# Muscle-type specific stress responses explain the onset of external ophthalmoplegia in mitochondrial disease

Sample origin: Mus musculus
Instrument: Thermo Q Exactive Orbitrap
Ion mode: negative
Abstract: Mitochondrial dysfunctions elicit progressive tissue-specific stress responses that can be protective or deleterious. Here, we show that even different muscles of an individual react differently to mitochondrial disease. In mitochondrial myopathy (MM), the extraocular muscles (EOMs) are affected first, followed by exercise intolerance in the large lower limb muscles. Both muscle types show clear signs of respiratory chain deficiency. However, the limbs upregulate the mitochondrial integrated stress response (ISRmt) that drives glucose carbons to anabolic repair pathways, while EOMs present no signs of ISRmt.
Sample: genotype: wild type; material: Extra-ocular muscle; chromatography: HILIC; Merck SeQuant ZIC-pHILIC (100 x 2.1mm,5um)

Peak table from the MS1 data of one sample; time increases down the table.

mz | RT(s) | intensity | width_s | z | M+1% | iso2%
60.980 | 714 | 2.9e6 | 7 | - | - | -
129.092 | 714 | 2.0e5 | 15 | - | - | -
60.997 | 715 | 1.7e6 | 6 | - | - | -
333.059 | 715 | 8.2e5 | 11 | - | - | -
212.955 | 715 | 3.8e5 | 11 | - | - | -
220.983 | 716 | 2.3e5 | 9 | - | - | -
259.022 | 717 | 4.1e6 | 21 | 1 | 9 | -
190.973 | 717 | 5.9e5 | 13 | - | - | -
355.042 | 717 | 2.5e5 | 9 | - | - | -
222.915 | 717 | 2.1e5 | 9 | - | - | -
60.998 | 718 | 1.7e6 | 9 | - | - | -
62.013 | 721 | 2.5e5 | 16 | - | - | -
59.997 | 721 | 2.1e5 | 8 | - | - | -
103.040 | 721 | 1.8e5 | 9 | - | - | -
60.981 | 722 | 4.5e6 | 9 | - | - | -
60.988 | 722 | 1.8e6 | 18 | - | - | -
445.053 | 722 | 3.7e5 | 12 | - | - | -
281.004 | 723 | 5.0e5 | 19 | - | - | -
154.996 | 724 | 2.1e6 | 12 | - | - | -
194.989 | 724 | 1.0e6 | 9 | - | - | -
260.960 | 724 | 5.8e5 | 11 | - | - | -
72.993 | 724 | 4.2e5 | 13 | - | - | -
132.973 | 725 | 5.3e5 | 8 | - | - | -
136.986 | 725 | 5.3e5 | 11 | - | - | -
252.973 | 725 | 4.4e5 | 9 | - | - | -
314.905 | 725 | 3.5e5 | 12 | - | - | -
525.143 | 725 | 3.0e5 | 16 | - | - | -
78.959 | 727 | 3.5e6 | 11 | - | - | -
71.014 | 727 | 1.9e6 | 13 | - | - | -
176.936 | 727 | 6.0e5 | 16 | - | - | -
336.887 | 727 | 5.3e5 | 13 | - | - | -
274.955 | 727 | 4.3e5 | 12 | - | - | -
166.961 | 727 | 2.9e5 | 12 | - | - | -
136.962 | 728 | 2.4e6 | 23 | - | - | -
194.947 | 728 | 1.4e6 | 16 | - | - | -
220.983 | 728 | 4.1e5 | 12 | - | - | -
380.851 | 728 | 3.4e5 | 16 | - | - | -
296.937 | 728 | 2.4e5 | 11 | - | - | -
388.839 | 728 | 2.1e5 | 18 | - | - | -
61.006 | 729 | 4.4e6 | 6 | - | - | -
